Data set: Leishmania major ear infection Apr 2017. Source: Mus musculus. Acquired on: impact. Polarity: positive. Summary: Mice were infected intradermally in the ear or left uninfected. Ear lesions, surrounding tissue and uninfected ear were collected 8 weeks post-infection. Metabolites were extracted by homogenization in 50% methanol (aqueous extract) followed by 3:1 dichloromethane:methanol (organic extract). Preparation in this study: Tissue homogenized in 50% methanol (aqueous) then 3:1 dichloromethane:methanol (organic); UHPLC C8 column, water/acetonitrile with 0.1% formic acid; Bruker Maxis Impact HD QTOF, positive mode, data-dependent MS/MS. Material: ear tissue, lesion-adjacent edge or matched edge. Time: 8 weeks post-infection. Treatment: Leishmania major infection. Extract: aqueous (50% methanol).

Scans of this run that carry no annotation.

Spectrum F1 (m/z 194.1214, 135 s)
135.049:100 107.055:73 194.123:24 124.998:10 84.965:8 107.033:7 152.960:7 120.085:6 79.061:5 118.039:5 133.036:4

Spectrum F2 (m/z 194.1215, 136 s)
135.050:100 107.055:51 194.121:30 82.074:12 136.052:11 105.050:9 105.077:8 103.013:7 77.045:6 126.023:6 108.056:6 188.975:6 84.090:6 135.084:6 84.969:5 93.026:5 156.970:5 100.997:5 128.994:5 133.076:5 147.007:5 116.081:5 118.973:5 174.988:5 137.137:4 154.949:4

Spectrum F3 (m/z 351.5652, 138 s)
84.087:100 84.051:75 110.079:40 120.085:31 110.064:19 129.110:19 119.063:18 136.934:14 86.104:14 127.056:14 83.061:13 102.067:13 97.082:13 128.008:13 257.019:12 151.034:12 175.146:12 211.076:12 95.064:12 85.037:11 220.988:11 154.951:11 312.055:11 190.956:11 88.046:11 207.021:11 132.051:10 85.054:10 224.047:10 108.052:10 154.060:10 222.076:10 230.073:10 93.052:10 85.072:9 85.091:9

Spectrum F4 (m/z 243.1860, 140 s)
102.096:100 85.036:76 81.077:59 84.086:46 84.051:39 86.105:31 79.060:18 120.085:17 93.063:17 95.091:16 180.078:15 238.100:15 107.059:14 143.032:13 77.043:13 126.030:12 81.043:11 140.089:11 164.050:11 243.186:11 111.107:11 158.057:11 206.143:10 225.093:10 122.081:10 124.012:10 159.979:10 208.099:10 86.048:10 136.934:10 138.100:10 146.066:10 197.168:10 214.189:10 101.065:9 142.984:9

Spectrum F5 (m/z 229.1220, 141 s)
84.051:100 84.088:22 116.079:11 118.092:10 84.967:9 183.117:9 110.069:8 174.994:7 194.991:7 118.951:7 211.124:7 191.952:6 86.106:6 182.038:6 192.046:6 98.982:5 183.075:5 91.077:5 96.050:5 94.062:5 153.142:4 186.065:4 211.151:4 90.955:4 103.929:4 112.090:4

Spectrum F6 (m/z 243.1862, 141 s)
85.036:100 102.098:72 84.087:70 81.077:30 120.087:23 86.102:20 103.062:18 123.122:14 82.079:11 95.067:11 129.107:10 128.113:8 136.071:8 105.009:7 187.035:7 176.087:7 106.069:7 108.059:7 110.079:7 146.103:7 171.978:7 192.111:7 141.109:7 204.950:7 215.132:7 208.088:6 132.089:6 110.023:6 147.112:6 175.986:6 180.932:6 85.086:6 114.055:6 145.945:6 208.036:6 79.060:5

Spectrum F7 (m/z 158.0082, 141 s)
97.014:100 125.008:65 142.991:62 79.005:47 107.000:23 83.069:16 108.020:16 82.069:15 134.981:14 134.031:13 117.006:13 133.979:13 80.061:13 88.958:13 118.033:11 90.952:11 128.955:10 93.074:10 120.028:10 118.070:9 145.046:9 152.956:9 116.984:8 88.993:7 155.956:7

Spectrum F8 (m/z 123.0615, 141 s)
123.061:100 80.058:62 78.044:15 96.052:11 107.080:10 99.955:9 81.060:8 90.954:6 107.923:4 81.078:4

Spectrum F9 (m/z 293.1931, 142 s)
84.089:100 110.077:39 81.077:36 102.098:35 120.087:32 84.052:29 86.104:22 103.062:19 91.062:19 83.068:14 145.056:13 136.082:13 82.079:12 101.032:12 112.093:12 146.060:12 150.081:12 159.083:11 123.120:11 129.104:11 130.057:11 134.020:11 177.987:10 166.078:10 88.048:10 103.103:10 96.055:9 197.116:9 239.153:9 140.079:9 185.096:9 187.122:9 190.077:9 183.120:8 272.129:8 74.984:8

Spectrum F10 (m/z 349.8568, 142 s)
84.087:100 86.104:50 110.078:28 84.051:27 95.067:27 129.109:22 120.087:17 98.068:16 91.059:15 83.070:14 136.079:13 115.091:11 167.097:11 172.111:10 99.100:9 88.047:9 101.076:9 104.059:9 80.058:8 124.084:8 102.061:8 187.111:7 127.058:7 239.091:7 75.059:7 76.031:7 153.041:7 303.184:7 111.068:6 229.938:6 262.101:6 116.850:6 106.071:6 237.105:6 166.952:6 218.960:6

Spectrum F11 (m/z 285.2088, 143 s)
84.089:100 86.105:57 110.078:49 129.107:38 95.066:15 244.174:15 159.100:14 197.170:10 107.062:10 143.122:10 263.912:9 80.059:9 136.050:9 153.106:9 140.084:9 237.878:8 93.051:8 142.090:8 216.995:8 199.004:7 173.089:7 121.045:7 227.087:7 223.031:7 235.108:7 103.058:7 130.094:7 116.019:7 81.076:6 88.028:6 142.991:6 193.103:6 123.124:6 75.050:6 94.073:6 124.006:6

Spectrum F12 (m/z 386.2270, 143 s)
84.088:100 86.104:51 110.077:33 84.051:22 129.108:21 244.168:12 199.108:12 120.085:12 127.092:10 121.090:8 178.139:8 156.084:7 167.087:7 87.108:7 226.156:7 252.076:7 98.032:6 147.120:6 83.068:6 116.078:6 197.065:5 325.182:5 130.092:5 153.071:5 182.099:5 216.150:5 96.050:5 104.065:5 139.089:5 138.063:5 301.152:5 93.050:4 98.067:4 190.123:4 222.046:4 82.072:4

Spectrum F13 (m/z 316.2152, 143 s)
102.097:100 84.088:57 81.078:37 110.076:21 123.123:19 86.104:18 316.214:11 84.050:9 115.044:9 120.088:8 103.101:8 103.062:8 85.089:7 87.052:7 93.052:6 79.061:6 128.112:6 102.064:5 96.087:4 95.093:4

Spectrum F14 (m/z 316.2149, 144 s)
102.097:100 84.088:68 81.078:55 115.044:20 123.122:19 316.213:19 86.103:17 110.077:16 129.105:11 84.052:10 120.087:10 128.110:9 95.090:8 103.101:6 105.052:6 87.051:5 105.077:5

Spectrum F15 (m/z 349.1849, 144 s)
349.186:100 84.088:45 86.103:38 84.051:22 120.085:13 147.026:8 102.060:7 116.078:7 129.109:7 91.062:6 98.067:6 130.095:6 183.153:5 116.065:5 157.109:5 313.375:5 234.961:5 173.992:5 93.053:5 162.058:5 189.018:5 275.021:5 312.121:5 159.069:4 82.040:4 284.964:4 234.059:4 308.091:4 85.038:4 194.072:4 195.075:4 246.046:4 83.984:4 111.035:4 167.095:4 171.039:4

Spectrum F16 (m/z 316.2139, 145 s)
102.098:100 84.087:41 81.077:29 316.218:27 110.078:18 123.123:17 128.113:14 84.050:11 95.091:11 86.103:8 120.087:7 163.044:7 201.126:6 284.080:6 82.082:5 103.101:5 95.055:5 103.058:5 143.027:5 296.204:5 87.052:5 151.015:4 268.048:4 171.054:4 263.913:4 189.032:4 193.080:4 112.098:4 130.107:4

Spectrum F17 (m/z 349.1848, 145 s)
349.186:100 84.088:82 86.104:40 84.051:26 120.086:25 129.105:24 110.075:18 304.123:17 91.061:15 185.099:15 107.054:14 145.059:14 87.106:14 163.088:13 178.069:12 239.085:12 180.141:12 148.117:12 98.991:11 136.089:11 93.051:11 130.076:10 201.127:10 99.105:10 195.081:10 169.031:10 155.084:9 85.044:9 80.057:9 186.099:8 329.218:8 76.074:8 93.080:8 120.061:8 127.055:8 182.068:8

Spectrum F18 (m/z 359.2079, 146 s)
84.088:100 120.086:65 86.102:60 110.077:41 129.108:31 84.051:29 103.061:23 213.125:17 167.093:16 201.127:13 241.096:13 127.094:12 81.079:12 94.076:12 171.017:12 93.075:11 115.062:11 102.061:11 141.110:10 119.059:10 130.068:10 223.160:10 207.150:9 91.060:9 173.137:9 210.101:9 252.971:9 142.094:9 211.077:9 215.077:9 85.089:9 87.062:8 96.057:8 148.051:8 305.163:8 132.087:8

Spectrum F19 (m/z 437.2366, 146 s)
437.238:100 86.103:30 84.088:27 110.077:16 84.052:14 129.106:12 120.087:11 213.088:4 83.068:3 102.058:3 136.084:3 130.074:2 87.062:2 104.060:2 228.062:2 131.061:2 159.095:2 149.032:2 187.109:2 110.103:2 263.117:2 85.090:2 107.056:2 131.018:2 167.083:2 243.050:2 400.831:2 105.050:2 201.131:2 214.133:2 147.124:2 98.031:2 123.064:2 127.098:2 143.085:2 384.238:2

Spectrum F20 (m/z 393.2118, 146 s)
393.212:100 84.088:35 110.077:31 129.106:16 120.087:15 84.052:14 136.085:10 86.102:9 91.061:8 172.044:7 130.066:6 105.072:5 103.061:5 385.210:5 122.075:4 87.108:4 209.096:4 95.068:3 85.089:3 132.088:3 237.949:3 83.066:3 106.073:3 391.188:3 104.059:3 259.141:3 274.126:3 211.079:3 252.106:3 159.094:3 81.055:3 131.082:3 153.057:3 166.064:3 247.112:3 94.093:3

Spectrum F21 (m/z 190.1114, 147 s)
146.064:100 162.058:34 144.107:30 132.052:25 111.034:13 128.055:13 111.018:13 103.028:13 101.050:10 129.048:10 134.028:10 139.087:10 98.023:10 81.076:9 147.071:9 83.094:9 94.034:9 118.048:9 168.067:9 125.092:8 163.033:8 177.029:8 93.074:8 95.093:8 128.995:8 87.996:8 130.076:8 144.045:8 121.009:7 137.952:7 121.966:7 133.072:7 171.932:7 95.023:6 131.017:6 152.072:6

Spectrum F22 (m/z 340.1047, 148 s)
164.078:100 162.060:99 144.050:41 85.035:37 84.088:33 122.065:29 110.073:26 163.064:23 95.068:21 129.108:21 146.067:20 120.086:20 84.050:19 86.105:19 113.026:19 148.084:17 80.057:16 214.088:16 111.030:16 116.049:15 186.091:15 102.065:13 159.115:13 201.132:13 165.080:13 200.080:12 118.076:12 125.000:12 210.088:12 237.046:11 246.026:11 79.060:11 132.038:11 179.044:11 105.004:11 255.207:11

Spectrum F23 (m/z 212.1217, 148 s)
119.067:100 84.968:96 105.051:63 94.071:51 212.123:38 91.065:36 195.101:23 121.039:17 176.949:14 95.059:14 152.077:14 75.019:13 150.989:13 156.978:13 174.959:12 85.036:12 91.030:11 77.048:11 107.089:11 114.975:11 203.918:11 114.035:10 120.069:10 150.127:10 196.990:10 115.008:10 133.985:10 194.159:10 107.039:9 129.987:9 138.021:9 92.058:9 92.071:9 147.123:9 148.051:9 194.085:9

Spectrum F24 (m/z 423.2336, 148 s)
86.103:100 110.077:61 120.086:56 84.089:36 187.112:27 84.054:22 143.086:21 104.059:18 93.052:16 213.091:16 130.072:13 95.065:13 88.048:12 91.061:12 141.112:12 175.115:10 195.119:10 191.084:10 295.100:10 130.056:10 177.107:10 302.981:10 121.082:10 87.063:9 129.108:9 288.059:9 125.005:9 253.128:9 76.031:9 207.123:9 285.120:9 96.050:8 85.036:8 115.093:8 207.057:8 300.095:8

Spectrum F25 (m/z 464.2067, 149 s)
76.029:100 84.051:61 83.056:53 139.117:49 84.087:42 86.103:39 308.094:36 110.076:28 120.086:25 129.109:21 162.025:20 142.037:20 116.023:19 130.054:17 131.053:17 196.120:15 79.060:15 177.037:15 233.061:14 85.049:13 179.054:12 95.057:11 113.043:11 185.046:10 299.146:10 103.062:9 86.999:9 155.082:9 309.101:8 85.014:8 99.090:8 92.025:7 183.123:7 95.091:7 100.032:7 397.257:7

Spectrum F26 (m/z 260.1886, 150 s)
85.036:100 139.118:23 79.061:13 83.055:11 218.967:8 84.089:7 190.011:6 93.079:6 248.134:4 115.001:4 149.093:4

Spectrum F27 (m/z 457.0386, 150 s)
235.002:100 281.007:64 177.015:35 193.976:19 129.109:13 86.103:12 84.089:12 110.076:11 236.004:10 282.011:8 457.043:8 86.997:6 84.052:6 283.008:5 88.046:5

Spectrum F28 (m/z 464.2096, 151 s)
84.052:100 76.029:67 83.055:65 86.103:63 84.087:53 139.117:50 120.086:39 129.108:37 308.091:36 110.079:32 116.022:27 79.062:24 162.026:23 177.039:23 233.060:21 76.048:21 95.068:21 130.053:21 179.049:18 184.074:15 159.094:15 103.059:14 196.117:14 81.072:14 142.089:14 97.015:12 85.090:12 93.077:12 145.071:12 316.148:12 86.997:11 97.072:11 142.030:11 217.085:11 125.005:11 196.080:11

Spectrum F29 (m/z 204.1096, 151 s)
81.079:100 86.103:62 100.119:46 79.062:42 146.067:33 116.057:31 187.082:23 160.081:20 106.057:19 79.046:19 115.063:18 204.112:18 176.139:15 106.012:14 90.031:13 131.082:13 118.069:12 125.124:12 143.078:12 169.016:12 102.106:12 104.962:12 105.010:12 132.083:12 134.948:12 168.936:12 195.045:12 98.103:11 110.059:11 77.012:11 99.011:11 106.999:11 109.108:11 132.106:11 156.016:11 170.022:11

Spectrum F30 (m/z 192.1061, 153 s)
192.105:100 107.081:53 108.088:46 150.098:38 185.979:27 149.087:27 146.067:25 134.068:21 91.065:21 81.067:16 110.069:15 170.969:14 161.017:13 135.051:13 174.101:13 156.048:12 166.950:12 136.117:11 121.973:10 97.993:9 107.042:9 109.046:9 122.036:9 132.013:9 101.066:8 109.090:8 115.069:8 160.007:8 188.927:8 133.094:7 147.083:7 105.075:7 179.103:7 108.903:7 152.956:7 102.950:6

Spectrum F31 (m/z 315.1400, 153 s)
170.031:100 112.028:58 142.037:36 124.027:28 138.059:15 113.012:10 226.094:10 164.075:8 171.035:8 86.013:8 168.143:7 144.031:7 180.087:7 81.078:6 86.107:6 150.130:6 129.111:6 78.043:6 91.063:6 179.052:5 84.054:5 84.089:5 198.100:5 106.071:5 147.049:5 159.125:5 130.078:4 81.060:4 168.064:4 125.050:4 178.097:4

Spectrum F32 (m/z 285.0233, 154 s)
92.056:100 108.051:74 110.066:23 156.018:20 80.056:10 130.022:9 93.060:6 120.060:5

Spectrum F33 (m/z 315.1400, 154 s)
170.031:100 142.037:50 112.026:46 124.027:25 226.091:16 180.089:12 138.057:12 80.056:11 106.073:11 198.103:11 110.066:11 81.077:10 168.148:8 171.038:8 178.087:8 93.079:8 125.036:8 152.061:8 113.012:8 172.036:7 114.044:7 159.091:7 79.062:7 121.073:7 122.064:7 255.175:7 84.088:6 149.138:6 129.074:6 95.056:6 136.077:6 136.117:6 227.143:6 119.098:5 91.061:5 237.163:5

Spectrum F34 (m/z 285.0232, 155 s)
92.056:100 108.051:69 156.017:21 110.066:15 80.057:9 130.021:8 120.061:5 285.024:5

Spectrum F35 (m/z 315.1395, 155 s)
170.031:100 112.027:61 142.035:24 110.068:21 226.094:21 124.025:16 139.043:15 113.013:14 189.052:13 216.148:13 84.052:13 263.079:12 191.078:12 133.068:11 201.048:11 180.087:11 245.074:11 174.992:10 184.093:10 115.067:10 93.039:9 83.054:9 118.079:9 138.049:9 238.930:9 119.095:8 144.089:8 221.098:8 297.081:8 93.075:8 123.033:8 125.039:8 167.885:8 188.041:8 127.948:8 154.951:8

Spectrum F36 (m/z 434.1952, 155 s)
84.051:100 76.028:72 159.088:68 86.104:55 287.149:38 104.061:23 129.072:22 83.064:21 305.156:21 163.033:19 376.164:19 104.113:19 202.131:19 434.195:18 227.091:16 273.119:16 370.065:16 152.046:16 209.119:16 294.065:16 88.028:15 257.052:15 113.064:15 149.066:15 255.067:15 80.061:14 81.075:14 111.049:14 146.071:14 130.057:14 283.141:14 288.128:14 313.956:14 86.997:14 94.070:14 217.108:14

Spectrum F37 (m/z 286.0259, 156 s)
92.056:100 108.051:79 156.015:43 130.022:16 110.065:13 80.057:13 85.036:11 109.056:9 93.061:9 179.016:5 236.997:5 178.017:4

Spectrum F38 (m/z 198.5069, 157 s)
194.992:100 174.988:77 95.091:60 74.941:49 164.000:47 125.009:44 90.954:41 174.972:41 153.015:39 176.990:29 150.976:28 106.999:28 111.087:28 177.025:27 92.949:26 186.998:26 138.969:25 102.978:23 117.938:22 154.994:22 140.964:20 156.953:19 111.073:18 119.089:18 158.979:18 189.012:18 116.980:17 150.111:17 151.013:17 146.971:17 177.083:17 182.153:17 151.107:16 193.006:16 176.007:10

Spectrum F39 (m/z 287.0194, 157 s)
92.056:100 108.050:68 80.058:17 109.051:9 93.061:8 93.080:8 105.053:8 156.014:7 157.015:7 141.135:7 83.899:6 158.011:6 238.990:6 250.982:6 178.956:5 107.065:5 132.061:5 85.038:5 166.016:5 133.079:5 184.084:5 239.992:5 130.077:4 143.114:4 204.022:4 181.023:4 118.928:4

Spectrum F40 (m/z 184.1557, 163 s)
156.143:100 113.973:26 116.977:25 157.151:19 167.061:17 142.067:16 97.972:15 86.011:14 120.955:14 85.072:14 102.099:13 149.014:13 167.920:12 79.062:12 131.979:12 146.980:11 102.973:11 138.974:10 97.001:8 174.970:7 122.883:5
